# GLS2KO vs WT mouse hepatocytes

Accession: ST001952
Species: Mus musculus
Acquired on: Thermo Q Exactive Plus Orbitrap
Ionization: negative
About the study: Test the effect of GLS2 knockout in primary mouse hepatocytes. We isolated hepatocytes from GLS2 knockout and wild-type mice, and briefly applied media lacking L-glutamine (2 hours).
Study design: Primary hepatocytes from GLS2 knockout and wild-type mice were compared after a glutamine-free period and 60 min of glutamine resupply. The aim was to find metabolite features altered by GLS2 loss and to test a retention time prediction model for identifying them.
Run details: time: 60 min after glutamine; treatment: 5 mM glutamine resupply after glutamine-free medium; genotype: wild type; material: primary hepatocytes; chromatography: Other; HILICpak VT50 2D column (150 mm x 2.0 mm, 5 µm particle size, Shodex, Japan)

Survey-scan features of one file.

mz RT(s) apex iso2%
113.0024 378 6.4e4 -
604.8724 379 3.1e5 5
672.8610 379 2.1e5 9
740.8496 379 1.7e5 8
808.8380 379 1.3e5 -
112.9461 379 8.9e4 -
876.8264 379 8.0e4 -
732.8628 380 1.0e5 -
126.7585 380 9.0e4 -
127.0507 380 6.9e4 -
868.8404 380 6.6e4 -
248.5586 380 6.6e4 -
316.3709 380 4.8e4 -
766.8582 381 1.1e5 -
113.5711 381 7.1e4 -
936.8251 381 4.9e4 -
894.8459 382 2.4e5 -
827.3592 382 1.6e5 -
793.3665 382 1.5e5 -
800.8515 382 1.4e5 -
759.3731 382 1.4e5 -
691.3843 382 1.2e5 -
834.8447 382 1.2e5 -
249.3617 382 9.1e4 -
182.9773 382 8.9e4 -
902.8327 382 8.1e4 -
112.9467 382 7.3e4 -
317.5249 382 7.0e4 -
112.4051 382 6.7e4 -
698.8692 382 6.2e4 -
171.0275 382 6.0e4 -
690.8828 383 3.2e5 -
725.3774 383 1.2e5 -
861.3550 383 9.7e4 -
895.3475 383 8.8e4 -
929.3411 383 6.4e4 -
113.5715 383 5.9e4 -
69.0094 384 2.1e5 -
84.9907 384 1.1e5 -
112.4045 384 8.9e4 -
622.8939 384 4.6e4 -
112.6927 385 5.5e4 -
113.2792 385 4.4e4 -
113.0252 386 7.5e4 -
645.0184 387 1.3e5 -
713.0069 387 1.1e5 -
780.9953 387 8.0e4 -
463.9449 387 7.0e4 -
531.9318 387 4.8e4 -
509.0410 388 3.2e5 -
510.8814 388 2.4e5 -
577.0298 388 2.2e5 -
327.9699 388 1.2e5 -
259.9822 388 9.0e4 -
395.9576 388 8.8e4 -
432.8655 389 1.6e5 -
376.9042 389 1.6e5 -
431.0256 389 1.2e5 -
434.8628 389 1.0e5 -
112.9686 389 6.1e4 -
364.8782 389 2.5e5 -
83.0252 389 2.2e5 -
172.9414 389 1.9e5 -
363.0379 389 1.6e5 -
366.8751 389 1.5e5 -
290.8557 389 1.4e5 -
346.8177 389 1.2e5 -
422.8366 389 8.8e4 -
404.7763 389 7.7e4 -
414.8050 389 6.8e4 -
420.9966 389 6.7e4 -
412.8083 389 6.5e4 -
300.8845 389 6.0e4 -
365.0353 389 6.0e4 -
462.7349 389 5.6e4 -
472.7637 389 5.1e4 -
358.8435 389 5.0e4 -
422.9936 389 4.7e4 -
127.0509 390 3.3e5 -
160.9155 390 2.9e5 -
468.9264 390 2.3e5 -
528.8813 390 2.2e5 -
414.9619 390 1.8e5 -
472.9203 390 1.8e5 -
497.1720 390 1.7e5 -
183.9632 390 1.5e5 -
526.8845 390 1.5e5 -
530.8784 390 1.5e5 -
72.9930 390 1.2e5 -
586.8413 390 1.2e5 -
238.0886 390 1.1e5 -
344.8204 390 1.1e5 -
144.0303 390 1.1e5 -
239.9248 390 1.0e5 -
126.0198 390 1.0e5 -
357.0032 390 1.0e5 -
588.8380 390 1.0e5 -
297.8835 390 9.8e4 -
134.8947 390 9.8e4 -
644.8010 390 9.2e4 -
